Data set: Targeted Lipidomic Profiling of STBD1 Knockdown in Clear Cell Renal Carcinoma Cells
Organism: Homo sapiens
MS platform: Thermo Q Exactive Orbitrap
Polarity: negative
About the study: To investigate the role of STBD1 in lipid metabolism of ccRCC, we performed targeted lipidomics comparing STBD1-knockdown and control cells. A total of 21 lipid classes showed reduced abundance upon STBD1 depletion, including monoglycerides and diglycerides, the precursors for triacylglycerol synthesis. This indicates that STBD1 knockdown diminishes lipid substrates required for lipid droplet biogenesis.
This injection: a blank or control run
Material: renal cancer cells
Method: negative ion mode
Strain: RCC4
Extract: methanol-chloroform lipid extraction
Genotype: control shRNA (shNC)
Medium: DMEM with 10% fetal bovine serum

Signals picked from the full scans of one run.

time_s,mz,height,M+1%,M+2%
655,1074.464,3.2e4,72,-
655,1600.153,2.6e4,-,-
655,652.542,2.4e4,-,-
655,1032.484,2.3e4,86,-
655,378.154,2.2e4,-,-
655,755.568,1.8e4,-,-
655,255.822,1.8e4,-,-
655,281.249,1.8e4,-,-
655,214.145,1.8e4,-,-
655,227.165,1.7e4,-,-
655,1365.975,1.7e4,-,-
655,431.259,1.4e4,-,-
656,942.500,1.1e5,60,-
656,743.554,1.1e5,-,-
656,744.500,9.9e4,-,-
656,906.547,9.5e4,61,-
656,842.530,8.6e4,41,-
656,1084.492,8.3e4,59,-
656,626.528,8.2e4,-,-
656,884.639,7.9e4,85,-
656,1006.476,7.6e4,33,40
656,782.571,7.4e4,57,-
656,782.532,6.7e4,45,-
656,896.508,6.3e4,-,-
656,1003.469,6.3e4,66,-
656,965.506,5.2e4,-,-
656,1078.475,5.0e4,-,-
656,831.662,4.3e4,-,-
656,1152.480,3.3e4,70,-
656,892.487,2.9e4,-,-
656,1139.445,2.5e4,-,-
656,1042.521,2.4e4,60,-
656,935.484,2.4e4,-,-
656,327.218,2.4e4,-,-
656,489.278,2.3e4,-,-
656,1146.460,2.1e4,-,-
656,255.124,1.9e4,-,-
656,219.087,1.8e4,-,-
656,954.470,1.5e4,-,-
658,794.572,1.0e5,55,-
